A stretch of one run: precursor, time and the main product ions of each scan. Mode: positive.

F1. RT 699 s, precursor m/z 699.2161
226.9490(999) 362.9223(459) 430.9086(427) 566.8880(302) 158.9622(241)
697.6364(143) 634.8771(138) 498.9076(119) 696.6348(119) 294.9386(115)
420.3168(81) 420.8882(78) 456.8672(75) 558.8474(75) 111.0837(74)
516.8842(72) 695.4651(71) 530.8413(68) 373.8670(66) 216.9173(65)
493.1320(60) 227.9466(59) 442.2987(59) 345.1625(57) 635.8684(57)
697.4821(57) 277.1329(56) 330.2339(56)

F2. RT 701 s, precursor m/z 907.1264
226.9490(999) 362.9220(436) 702.8553(275) 770.8506(242) 158.9634(195)
430.9138(159) 903.5621(155) 606.2768(147) 498.9066(132) 520.2417(132)
905.5595(114) 492.2413(112) 441.3065(101) 294.9389(98) 566.9731(92)
494.5612(91) 904.5594(89) 227.9486(86) 839.4961(82) 607.2767(80)
703.8641(80) 461.2251(79) 414.3759(77) 634.8769(77) 555.4173(76)
311.9226(73) 871.5496(73) 566.8832(71)

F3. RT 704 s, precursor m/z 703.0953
226.9503(999) 430.9106(675) 158.9626(432) 566.8892(320) 362.9218(277)
498.8986(235) 569.3807(210) 227.9530(169) 294.9380(163) 431.9166(157)
699.9951(152) 363.9289(135) 526.3942(133) 432.9143(119) 292.9788(112)
432.9788(112) 701.4211(108) 309.1982(104) 243.9394(102) 366.9269(102)
189.0875(99) 500.2295(95) 546.3613(95) 632.5563(95) 286.3095(91)
292.9515(91) 496.4353(91) 551.3597(89)

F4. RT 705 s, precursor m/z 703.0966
430.9092(999) 226.9499(915) 362.9255(356) 498.8975(338) 566.8868(270)
699.9793(149) 499.9008(142) 294.9388(135) 698.9813(135) 158.9619(117)
699.4933(115) 570.3904(108) 569.3824(106) 401.2305(95) 273.1550(92)
636.8828(92) 551.3311(90) 219.1803(86) 320.8582(85) 491.9484(85)
311.2591(81) 432.9217(81) 632.4755(81) 196.1862(79) 475.2735(79)
665.4283(79) 699.5653(79) 227.0161(77)

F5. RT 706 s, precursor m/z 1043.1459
226.9508(999) 430.9155(496) 362.9241(382) 838.8304(216) 158.9609(187)
294.9339(172) 906.8235(168) 498.8985(138) 770.8574(136) 495.5685(129)
248.2917(114) 242.9300(102) 702.8751(100) 391.2510(98) 439.1729(98)
570.9048(98) 974.8269(98) 566.9125(97) 393.1272(91) 699.3547(87)
772.8113(87) 268.9641(85) 394.8970(85) 766.8254(83) 769.0480(83)
378.8943(81) 647.5198(81) 266.1189(79)

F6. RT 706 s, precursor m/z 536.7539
454.7810(999) 254.2796(862) 226.9512(852) 284.2925(842) 453.7798(744)
520.5062(607) 486.3099(597) 354.3711(588) 441.2915(558) 533.3251(548)
472.9002(500) 330.8456(451) 368.4073(441) 487.3287(421) 500.2602(421)
162.9892(402) 282.3191(402) 296.2991(402) 268.9680(392) 283.3098(382)
294.9303(382) 305.1690(382) 451.7895(382) 534.3092(382) 236.2390(372)
453.2840(372) 464.4924(372) 497.3487(372)

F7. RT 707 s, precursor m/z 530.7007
226.9492(999) 158.9622(690) 528.5463(398) 362.9284(374) 193.0432(275)
156.1586(269) 189.0790(257) 263.1208(234) 319.6969(228) 207.9485(210)
444.8781(204) 430.9097(199)

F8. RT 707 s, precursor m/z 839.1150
226.9489(999) 566.8873(481) 702.8659(455) 430.9122(325) 634.8779(184)
567.8920(144) 362.9269(136) 770.8491(129) 704.8843(127) 635.8676(123)
837.5557(122) 583.2411(100) 704.6497(98) 703.8688(93) 294.9360(87)
200.9481(83) 771.8536(75) 279.1544(72) 76.9110(68) 132.9840(68)
830.5682(68) 702.9375(62) 216.9231(61) 146.1208(58) 227.9633(58)
402.7307(58) 705.6107(58) 56.9389(57)

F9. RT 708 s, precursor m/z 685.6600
226.9513(999) 683.4238(351) 185.1374(315) 90.9780(309) 214.1623(309)
163.1089(291) 393.8819(291) 294.9342(285) 158.9632(280) 520.5723(274)
136.1123(268) 264.1295(268) 488.8112(268) 683.5247(262) 270.9822(250)
379.9107(250) 175.9506(244) 264.2589(244) 450.3319(244) 561.3922(244)
570.3781(244) 676.0235(244) 284.2859(232) 346.7921(232) 360.1914(232)
445.0890(232) 362.9250(226) 402.8673(226)

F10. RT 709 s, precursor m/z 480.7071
441.2962(999) 443.3084(219) 338.7191(176) 442.2982(171) 256.2611(154)
228.2657(151) 254.2737(142) 298.3071(140) 273.1719(137) 435.3719(134)
475.0140(125) 277.1766(120) 479.1960(117) 413.3085(114) 441.0296(114)
441.3493(114) 441.7279(111) 343.1399(108) 410.8965(108) 158.9594(105)
193.1127(105) 420.2727(105) 126.1343(102) 439.2937(102) 460.8287(102)
309.2754(100) 327.0811(100) 380.9122(100)

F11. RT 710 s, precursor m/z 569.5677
226.9498(999) 362.9255(774) 430.9142(692) 294.9359(144) 158.9626(140)
432.9139(107) 227.9554(85) 431.9196(61) 498.8946(59) 566.8764(59)
530.5193(57) 566.5781(52) 566.6188(49) 532.5248(48) 363.9295(46)
228.9552(46) 257.7196(44) 196.0363(37) 539.6840(37) 533.5384(36)
240.2981(35) 135.1113(35) 173.1625(34) 522.5485(34) 201.1662(33)
255.2049(33) 404.9199(33) 431.0043(33)

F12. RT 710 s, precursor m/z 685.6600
226.9479(999) 366.4438(832) 362.9433(763) 226.9899(652) 608.0765(638)
682.6226(638) 521.2482(610) 539.2864(610) 573.0678(610) 158.9611(596)
404.9359(596) 682.5887(596) 532.6653(583) 247.0897(555) 566.8860(555)
336.9272(541) 532.0499(541) 417.2392(527) 379.9113(513) 546.6417(513)
441.2895(500) 140.0650(486) 338.9028(486) 506.0252(486) 667.1197(486)
430.9198(472) 683.6435(388) 683.5844(333)

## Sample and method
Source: Cyanobacteria
Mass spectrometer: maXis
Preparation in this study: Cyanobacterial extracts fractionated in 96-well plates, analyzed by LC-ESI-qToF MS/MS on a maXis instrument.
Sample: method: LC-ESI-qToF MS/MS, maXis
Dataset: Cyanobacteria
